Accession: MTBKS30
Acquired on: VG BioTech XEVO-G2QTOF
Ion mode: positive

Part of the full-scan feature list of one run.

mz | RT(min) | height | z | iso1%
1038.416 | 7.73 | 4.3e2 | - | -
305.575 | 7.73 | 3.6e2 | - | -
580.188 | 7.73 | 1.8e2 | - | -
649.164 | 7.73 | 1.7e2 | - | -
309.120 | 7.73 | 1.3e2 | - | -
184.980 | 7.77 | 1.6e2 | - | -
130.005 | 7.78 | 2.2e2 | - | -
355.104 | 7.78 | 1.1e2 | - | -
148.061 | 7.79 | 1.3e2 | - | -
251.201 | 7.80 | 2.4e2 | - | -
91.501 | 7.80 | 1.9e2 | - | -
147.929 | 7.81 | 2.0e2 | - | -
269.213 | 7.81 | 1.7e2 | - | -
130.008 | 7.82 | 2.8e2 | - | -
186.979 | 7.82 | 2.2e2 | - | -
169.978 | 7.82 | 1.5e2 | - | -
493.168 | 7.82 | 1.5e2 | - | -
181.157 | 7.82 | 1.3e2 | - | -
199.169 | 7.82 | 2.0e2 | - | -
171.147 | 7.82 | 1.5e2 | - | -
142.126 | 7.83 | 1.6e2 | - | -
85.075 | 7.83 | 1.4e2 | - | -
199.165 | 7.83 | 1.3e2 | - | -
90.507 | 7.83 | 3.2e2 | - | -
112.514 | 7.83 | 1.4e2 | - | -
169.983 | 7.84 | 1.4e2 | - | -
153.128 | 7.84 | 1.7e2 | - | -
141.980 | 7.84 | 1.5e2 | - | -
213.184 | 7.85 | 1.9e2 | - | -
167.144 | 7.85 | 1.1e2 | - | -
190.959 | 7.85 | 1.4e2 | - | -
182.959 | 7.86 | 2.0e2 | - | -
140.993 | 7.86 | 2.0e2 | - | -
139.988 | 7.86 | 3.5e2 | - | -
113.015 | 7.86 | 1.3e2 | - | -
355.103 | 7.86 | 1.2e2 | - | -
224.163 | 7.87 | 3.1e2 | - | -
147.931 | 7.87 | 1.9e2 | - | -
149.930 | 7.87 | 1.2e2 | - | -
148.063 | 7.87 | 1.1e2 | - | -
251.201 | 7.88 | 2.4e2 | - | -
110.017 | 7.88 | 1.9e2 | - | -
153.135 | 7.88 | 1.2e2 | - | -
163.039 | 7.88 | 3.3e2 | - | -
318.295 | 7.88 | 3.0e2 | - | -
94.045 | 7.89 | 1.7e2 | - | -
110.019 | 7.92 | 2.5e2 | - | -
182.958 | 7.92 | 1.5e2 | - | -
112.518 | 7.92 | 1.9e2 | - | -
190.958 | 7.92 | 1.6e2 | - | -
181.160 | 7.92 | 1.5e2 | - | -
128.947 | 7.92 | 1.2e2 | - | -
139.985 | 7.92 | 3.4e2 | - | -
186.981 | 7.92 | 2.8e2 | - | -
199.165 | 7.92 | 1.8e2 | - | -
156.992 | 7.93 | 1.6e2 | - | -
163.149 | 7.93 | 1.3e2 | - | -
130.966 | 7.94 | 1.6e2 | - | -
511.203 | 7.94 | 2.2e2 | - | -
126.975 | 7.94 | 1.2e2 | - | -
90.506 | 7.94 | 3.4e2 | - | -
169.979 | 7.94 | 2.2e2 | - | -
113.019 | 7.94 | 1.7e2 | - | -
110.017 | 7.95 | 1.8e2 | - | -
295.224 | 7.95 | 1.3e2 | - | -
307.165 | 7.95 | 1.1e2 | - | -
113.015 | 7.96 | 2.6e2 | - | -
511.188 | 7.96 | 1.9e2 | - | -
279.235 | 7.96 | 1.6e2 | - | -
223.988 | 7.96 | 2.2e2 | - | -
128.951 | 7.97 | 1.6e2 | - | -
143.035 | 7.97 | 1.2e2 | - | -
213.185 | 7.98 | 1.9e2 | - | -
140.994 | 7.98 | 1.8e2 | - | -
128.948 | 7.98 | 1.7e2 | - | -
142.123 | 7.98 | 2.4e2 | - | -
112.518 | 7.98 | 2.1e2 | - | -
156.992 | 7.99 | 2.2e2 | - | -
355.099 | 7.99 | 1.2e2 | - | -
279.228 | 7.99 | 1.1e2 | - | -
224.161 | 8.00 | 2.3e2 | - | -
182.986 | 8.00 | 1.2e2 | - | -
94.045 | 8.00 | 1.1e2 | - | -
281.249 | 8.00 | 3.1e2 | - | -
169.979 | 8.00 | 1.4e2 | - | -
151.034 | 8.00 | 1.3e2 | - | -
139.983 | 8.02 | 2.4e2 | - | -
143.039 | 8.02 | 1.2e2 | - | -
163.043 | 8.02 | 3.0e2 | - | -
251.201 | 8.02 | 1.5e2 | - | -
99.082 | 8.02 | 1.2e2 | - | -
142.120 | 8.03 | 2.0e2 | - | -
190.956 | 8.03 | 1.6e2 | - | -
227.197 | 8.03 | 1.9e2 | - | -
281.240 | 8.04 | 1.5e2 | - | -
110.020 | 8.04 | 3.0e2 | - | -
160.096 | 8.04 | 1.4e2 | - | -
169.982 | 8.04 | 1.3e2 | - | -
147.931 | 8.05 | 1.5e2 | - | -
279.232 | 8.05 | 1.2e2 | - | -
